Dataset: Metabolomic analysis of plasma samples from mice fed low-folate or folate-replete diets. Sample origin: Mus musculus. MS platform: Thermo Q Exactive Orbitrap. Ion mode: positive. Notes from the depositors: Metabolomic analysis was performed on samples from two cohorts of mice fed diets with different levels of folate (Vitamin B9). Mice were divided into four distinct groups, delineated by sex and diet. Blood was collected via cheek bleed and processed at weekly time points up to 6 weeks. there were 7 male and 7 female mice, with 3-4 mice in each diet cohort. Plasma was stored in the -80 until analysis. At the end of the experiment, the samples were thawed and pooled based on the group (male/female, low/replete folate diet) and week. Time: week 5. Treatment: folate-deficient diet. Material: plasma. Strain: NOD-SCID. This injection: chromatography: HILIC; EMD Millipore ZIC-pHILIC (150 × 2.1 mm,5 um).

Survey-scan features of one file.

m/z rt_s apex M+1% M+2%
103.087 7 7.1e5 - -
87.092 7 4.1e5 - -
128.118 7 3.4e5 - -
103.087 18 5.3e5 - -
151.098 19 5.1e5 - -
111.092 19 4.9e5 - -
172.072 19 2.8e5 - -
101.060 24 9.4e5 - -
95.060 34 9.0e5 - -
103.087 34 5.8e5 - -
151.098 34 3.9e5 - -
153.114 34 3.9e5 - -
97.076 34 3.1e5 - -
111.092 34 3.1e5 - -
138.103 34 2.3e5 - -
154.990 34 9.2e4 - -
212.081 35 1.3e5 - -
135.143 38 1.9e5 - -
95.060 40 9.6e5 - -
135.144 46 1.3e5 - -
179.093 48 2.1e5 - -
193.109 48 1.8e5 - -
163.098 48 1.7e5 - -
175.098 48 1.6e5 - -
191.093 48 1.3e5 - -
165.077 48 1.3e5 - -
202.109 48 1.2e5 - -
212.081 48 1.1e5 - -
181.109 48 9.2e4 - -
212.085 49 2.8e5 - -
112.087 50 1.1e6 - -
103.087 50 4.7e5 - -
151.098 50 2.4e5 - -
111.092 50 2.3e5 - -
153.114 50 2.3e5 - -
182.085 53 9.9e4 - -
103.955 56 2.1e5 - -
145.986 56 1.6e5 - -
95.060 58 9.3e5 - -
135.097 59 3.4e5 - -
212.106 63 2.8e5 - -
233.915 66 2.4e5 - -
172.072 66 1.5e5 - -
111.092 66 1.3e5 - -
103.087 67 5.4e5 - -
84.056 67 1.7e5 - -
136.107 67 1.3e5 - -
135.097 70 3.7e5 - -
212.087 70 2.8e5 - -
123.964 72 1.1e5 - -
121.966 76 1.8e5 - -
103.087 78 6.1e5 - -
87.092 78 3.2e5 - -
135.107 78 3.1e5 - -
128.118 78 2.7e5 - -
99.092 78 1.2e5 - -
135.109 79 1.3e5 - -
112.087 81 1.2e6 - -
135.060 81 1.8e5 - -
212.012 81 1.4e5 - -
212.109 81 1.1e5 - -
151.098 82 3.0e5 - -
122.071 82 2.1e5 - -
172.072 82 1.6e5 - -
178.109 82 9.4e4 - -
95.060 83 9.2e5 - -
135.142 83 1.9e5 - -
135.111 83 1.0e5 - -
212.087 88 3.4e5 - -
212.106 88 2.8e5 - -
212.081 88 1.6e5 - -
599.504 90 1.2e6 40 -
876.558 90 7.5e5 64 -
575.504 90 5.5e5 - -
576.500 90 5.4e5 - -
836.544 90 2.4e5 - -
701.509 91 9.4e5 59 -
765.523 91 6.8e5 - -
731.031 91 6.5e5 - -
643.969 91 5.5e5 - -
658.292 91 4.8e5 - -
625.518 91 4.6e5 - -
98.373 91 4.3e5 - -
676.301 91 4.0e5 - -
100.265 91 3.9e5 - -
748.526 91 3.7e5 - -
601.520 91 3.6e5 - -
760.052 91 3.3e5 - -
603.534 91 3.1e5 - -
98.485 91 2.9e5 - -
100.377 91 2.4e5 - -
672.488 93 1.1e6 49 -
752.560 93 9.7e5 93 -
654.331 93 8.4e5 - -
430.380 93 7.3e5 - -
778.535 93 6.9e5 - -
84.620 93 6.7e5 - -
766.536 93 6.7e5 66 -
646.255 93 6.0e5 - -
122.071 93 4.3e5 - -
86.726 93 4.1e5 - -
790.537 93 3.4e5 - -
691.312 93 3.3e5 - -
614.446 94 6.5e5 67 -
92.843 94 5.4e5 - -
92.620 94 4.2e5 - -
371.101 94 3.9e5 - -
672.271 94 3.9e5 - -
559.471 94 3.4e5 - -
90.289 94 2.5e5 - -
98.372 94 2.2e5 - -
643.468 95 9.4e5 - -
828.551 95 8.6e5 - -
520.897 95 8.4e5 - -
790.573 95 8.0e5 46 -
520.394 95 7.7e5 - -
491.374 95 7.1e5 - -
799.602 95 5.7e5 - -
818.567 95 4.9e5 - -
556.405 95 3.7e5 - -
742.538 95 3.6e5 - -
89.394 95 2.3e5 - -
797.586 96 1.1e6 - -
89.728 96 9.5e5 - -
860.612 96 8.4e5 61 -
92.508 96 8.1e5 - -
858.596 96 6.6e5 - -
86.727 96 5.8e5 - -
792.552 96 5.7e5 80 -
84.060 96 5.6e5 - -
429.372 96 4.8e5 - -
244.191 96 4.2e5 - -
684.201 96 3.7e5 - -
297.082 96 3.7e5 - -
201.641 96 2.9e5 - -
92.284 96 2.6e5 - -
87.061 97 9.1e5 - -
744.588 97 8.4e5 - -
740.522 97 6.0e5 - -
585.426 97 4.5e5 92 -
878.568 97 4.5e5 - -
818.604 98 8.3e5 - -
90.289 98 5.1e5 - -
759.499 99 8.7e5 - -
92.844 99 8.4e5 - -
89.953 99 7.7e5 - -
689.557 99 7.5e5 - -
189.641 99 6.6e5 - -
767.575 99 5.7e5 - -
424.363 99 3.9e5 - -
658.540 99 3.5e5 - -
195.641 99 2.7e5 - -
746.567 101 1.1e6 - -
798.597 101 1.1e6 - -
305.247 101 8.1e5 - -
399.250 101 8.1e5 - -
299.258 101 8.1e5 - -
634.539 101 7.7e5 61 -
794.567 101 6.5e5 - -
316.178 101 5.8e5 - -
829.554 101 4.6e5 - -
775.600 101 3.9e5 - -
166.026 101 3.7e5 - -
355.284 101 3.7e5 - -
637.558 101 3.2e5 - -
245.226 102 9.2e5 - -
813.681 102 8.4e5 - -
746.603 102 7.7e5 - -
742.573 102 7.7e5 - -
267.172 102 7.4e5 - -
311.179 102 5.8e5 - -
754.536 102 5.5e5 - -
769.555 102 5.3e5 - -
758.014 102 5.3e5 - -
745.591 102 5.1e5 - -
421.317 102 5.0e5 - -
449.149 102 4.3e5 - -
92.507 102 4.2e5 - -
184.170 102 3.8e5 - -
87.621 102 3.7e5 - -
90.401 102 3.3e5 - -
117.070 103 9.7e5 - -
769.591 103 8.1e5 50 -
98.984 103 7.5e5 - -
796.617 103 7.4e5 - -
415.211 103 6.7e5 - -
90.290 103 5.6e5 - -
466.175 103 5.5e5 - -
650.437 103 5.1e5 - -
87.622 103 5.1e5 - -
90.176 103 4.9e5 - -
198.185 103 4.7e5 - -
512.987 103 4.7e5 - -
447.347 103 4.5e5 - -
228.232 103 4.0e5 - -
212.201 103 3.1e5 - -
269.226 103 2.9e5 - -
838.626 104 1.0e6 - -
297.242 104 7.7e5 - -
820.619 104 6.9e5 - -
247.242 104 6.8e5 - -
824.614 104 6.4e5 - -
596.415 104 4.0e5 - -
84.060 104 3.8e5 - -
331.002 104 3.7e5 - -
572.371 105 1.2e6 50 -
329.005 105 1.1e6 - -
392.254 105 1.1e6 - -
774.594 105 1.0e6 - -
284.294 105 8.7e5 - -
811.665 105 8.4e5 - -
336.326 105 8.1e5 - -
636.555 105 7.7e5 - -
672.408 105 7.3e5 - -
281.247 105 6.6e5 - -
277.216 105 6.2e5 - -
251.000 105 5.7e5 - -
387.192 105 5.5e5 - -
610.540 105 5.3e5 - -
736.574 105 5.2e5 - -
92.731 105 5.2e5 - -
189.113 105 3.9e5 - -
84.731 105 3.8e5 - -
327.008 106 1.0e6 - -
171.138 106 9.3e5 - -
236.222 106 6.9e5 - -
296.258 106 6.8e5 - -
295.226 106 6.0e5 - -
223.169 106 5.9e5 - -
675.541 106 5.5e5 - -
650.396 106 5.2e5 - -
261.221 106 3.9e5 - -
135.117 106 3.6e5 - -
424.342 107 9.5e5 - -
566.322 107 9.1e5 - -
321.242 107 8.3e5 - -
839.630 107 5.8e5 - -
179.143 107 5.0e5 - -
526.324 107 4.2e5 - -
524.051 107 4.0e5 - -
287.237 109 8.7e5 - -
303.232 109 8.3e5 - -
189.148 109 7.7e5 - -
249.185 109 4.4e5 - -
480.309 110 1.1e6 - -
480.344 110 6.5e5 - -
716.934 110 4.8e5 - -
298.274 110 4.4e5 - -
193.122 110 4.0e5 - -
508.376 111 1.1e6 - -
506.359 111 1.1e6 - -
795.607 111 8.2e5 - -
80.049 111 7.8e5 - -
163.075 111 6.1e5 - -
253.143 112 8.4e5 - -
520.023 112 7.1e5 - -
372.310 112 6.9e5 - -
101.096 112 6.4e5 - -
192.138 112 5.8e5 - -
87.044 112 5.8e5 - -
258.110 112 5.0e5 - -
166.063 112 4.5e5 - -
740.523 112 3.5e5 - -
130.587 112 3.1e5 - -
211.169 113 5.9e5 - -
86.095 113 5.0e5 - -
214.180 113 3.2e5 - -
86.096 113 3.1e5 - -
97.101 114 1.0e6 - -
104.105 114 9.6e5 - -
124.083 114 8.7e5 - -
104.107 114 7.8e5 - -
272.222 114 7.5e5 - -
89.842 114 6.3e5 - -
369.351 114 6.2e5 - -
536.371 115 7.8e5 - -
469.312 115 7.2e5 - -
520.648 115 7.0e5 - -
71.072 115 5.2e5 - -
509.343 115 4.2e5 - -
197.154 115 3.6e5 - -
95.085 115 2.9e5 - -
255.159 117 1.1e6 - -
89.729 117 9.0e5 - -
398.326 117 8.8e5 - -
502.330 117 8.6e5 - -
221.153 117 5.5e5 - -
124.334 117 3.4e5 - -
370.295 118 1.2e6 29 -
184.069 118 1.1e6 - -
496.043 118 8.1e5 - -
504.339 118 7.4e5 - -
596.416 118 5.0e5 - -
211.112 118 4.5e5 - -
337.273 118 3.6e5 - -
496.291 119 1.1e6 86 -
540.366 119 6.4e5 - -
513.339 119 6.2e5 - -
483.364 119 6.2e5 - -
183.102 119 3.6e5 - -
123.080 120 9.0e5 - -
265.180 120 5.5e5 - -
240.196 120 4.0e5 - -
282.287 120 3.4e5 - -
166.144 121 8.4e5 - -
233.102 121 6.9e5 - -
84.620 121 5.6e5 - -
344.279 121 5.1e5 - -
477.310 121 3.8e5 - -
87.063 122 7.6e5 - -
368.279 122 5.5e5 - -
87.286 122 4.9e5 - -
496.399 122 4.7e5 - -
237.170 122 3.7e5 - -
634.540 122 3.4e5 - -
179.128 124 9.6e5 - -
139.112 124 3.8e5 - -
216.196 125 1.1e6 - -
163.148 125 9.4e5 - -
184.069 125 7.9e5 - -
371.227 125 7.4e5 - -
181.159 125 7.4e5 - -
323.206 125 6.9e5 - -
357.279 125 6.5e5 - -
814.686 125 4.4e5 - -
209.154 125 4.1e5 - -
202.144 125 3.2e5 - -
410.326 125 2.7e5 - -
107.070 126 9.5e5 - -
195.138 126 2.5e5 - -
211.144 127 1.1e6 - -
311.222 127 1.1e6 - -
343.295 127 6.8e5 - -
227.164 127 4.7e5 - -
124.112 127 4.1e5 - -
87.287 127 3.5e5 - -
277.181 128 1.2e6 - -
135.111 128 5.7e5 - -
533.326 128 5.5e5 - -
593.334 128 5.4e5 - -
316.248 128 5.3e5 - -
135.116 128 4.3e5 - -
92.732 128 4.1e5 - -
299.139 128 4.0e5 - -
328.248 128 3.3e5 - -
89.842 128 2.8e5 - -
135.108 129 1.1e6 - -
428.302 129 1.1e6 - -
158.118 129 1.1e6 - -
314.232 129 1.0e6 - -
106.086 129 7.5e5 - -
87.044 129 3.0e5 - -
769.590 129 2.9e5 - -
135.144 130 9.6e5 - -
567.793 130 7.3e5 56 -
214.144 130 7.3e5 - -
229.101 130 4.6e5 - -
420.319 130 4.2e5 - -
180.102 130 4.1e5 - -
181.097 130 3.8e5 - -
167.107 130 3.4e5 - -
115.075 130 3.4e5 - -
89.062 130 3.2e5 - -
184.170 132 1.2e6 - -
288.217 132 9.6e5 - -
202.107 132 8.7e5 - -
226.144 132 8.5e5 - -
158.081 132 8.1e5 - -
192.160 132 7.9e5 - -
290.232 132 7.3e5 - -
274.183 132 5.8e5 - -
85.065 132 5.8e5 - -
128.107 132 5.5e5 - -
382.272 132 5.2e5 - -
123.117 132 4.9e5 - -
426.321 132 4.7e5 - -
774.596 132 4.2e5 - -
805.554 132 4.2e5 - -
118.065 132 4.0e5 - -
170.154 132 3.7e5 - -
265.180 132 3.4e5 - -
101.023 132 3.3e5 - -
193.159 132 3.1e5 - -
770.565 132 3.0e5 - -
188.165 132 2.0e5 - -
161.132 132 1.7e5 - -
92.008 133 1.1e6 - -
91.971 133 8.7e5 - -
911.477 133 8.5e5 62 -
168.066 133 8.1e5 - -
92.046 133 7.7e5 - -
84.044 133 6.6e5 - -
621.063 133 5.5e5 - -
242.175 133 5.5e5 - -
92.082 133 4.8e5 - -
92.639 133 4.6e5 - -
92.007 133 4.0e5 - -
223.169 133 3.8e5 - -
887.561 133 3.5e5 - -
789.428 133 2.3e5 - -
